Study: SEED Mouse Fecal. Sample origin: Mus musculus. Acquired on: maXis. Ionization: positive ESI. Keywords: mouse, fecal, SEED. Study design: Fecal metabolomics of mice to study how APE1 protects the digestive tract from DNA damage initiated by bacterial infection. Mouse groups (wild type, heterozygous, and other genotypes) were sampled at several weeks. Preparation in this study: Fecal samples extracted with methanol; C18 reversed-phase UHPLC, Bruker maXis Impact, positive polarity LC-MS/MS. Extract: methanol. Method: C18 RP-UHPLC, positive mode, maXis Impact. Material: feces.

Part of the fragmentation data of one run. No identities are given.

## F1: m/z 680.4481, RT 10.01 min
strong (>30%): 115.0724 117.0884 123.0379 181.0796 193.0780 197.0731 209.0718 409.2525 410.2418 439.2645 447.2808 468.2834 549.3015 605.3561

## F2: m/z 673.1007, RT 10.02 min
strong (>30%): 673.0971
weak (<5%): 117.0876 123.0374 137.0528 181.0774 197.0738 329.1472 385.1688 389.2383 417.2520 447.2809 505.3148 671.4117 671.5377

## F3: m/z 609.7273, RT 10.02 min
strong (>30%): 609.7255
weak (<5%): 123.0371 137.0531 175.1266 181.0777 195.0921 197.0736 255.1123 295.1407 389.2396 409.2493 447.2788 467.2957 505.3194

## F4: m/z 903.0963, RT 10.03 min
strong (>30%): 903.0944
weak (<5%): 117.0873 157.1164 175.1277 186.1176 389.2388 447.2800 505.3196 563.3594 621.3978 679.4379 737.4766 795.5186 901.5858

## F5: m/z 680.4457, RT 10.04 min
strong (>30%): 117.0879 123.0384 197.0739 209.0699 211.0876 237.1020 329.1441 380.2321 389.2395 391.2196 410.2458 439.2624 549.2939 677.4301

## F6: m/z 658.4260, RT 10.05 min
strong (>30%): 658.4207
weak (<5%): 117.0876 123.0369 137.0523 175.1278 181.0777 195.0930 197.0709 209.0724 237.1022 255.1137 329.1458 505.3163 655.9208

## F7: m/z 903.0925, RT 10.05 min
strong (>30%): 903.0922
weak (<5%): 117.0879 175.1279 389.2397 447.2764 505.3176 563.3524 621.3996 679.4372 737.4752 795.5150 843.8649 844.1941 901.5820

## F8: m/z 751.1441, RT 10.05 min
strong (>30%): 751.1419
weak (<5%): 117.0866 123.0381 133.0817 137.0532 157.1168 175.1258 177.1076 193.0788 195.0928 197.0723 447.2590 505.3103 563.3408

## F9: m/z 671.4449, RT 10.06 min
strong (>30%): 117.0879 123.0381 137.0521 181.0775 195.0946 197.0710 209.0721 237.1020 255.1120 311.1367 329.1445 389.2360 447.2751 669.5181

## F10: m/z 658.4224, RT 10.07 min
strong (>30%): 658.4196
weak (<5%): 117.0878 123.0382 181.0774 195.0934 209.0716 237.1015 329.1461 389.2377 447.2775 505.3139 621.3963 655.5435 655.6675

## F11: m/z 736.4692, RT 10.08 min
strong (>30%): 736.4656
weak (<5%): 89.0568 108.0818 117.0875 123.0370 133.0822 137.0519 175.1264 181.0775 211.0878 255.1109 329.1459 447.2752 505.3153

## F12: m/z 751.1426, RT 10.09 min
strong (>30%): 751.1408
weak (<5%): 117.0879 123.0379 133.0824 175.1257 177.1070 197.0725 329.1475 389.2368 447.2704 505.3080 563.3505 679.4333 737.4732
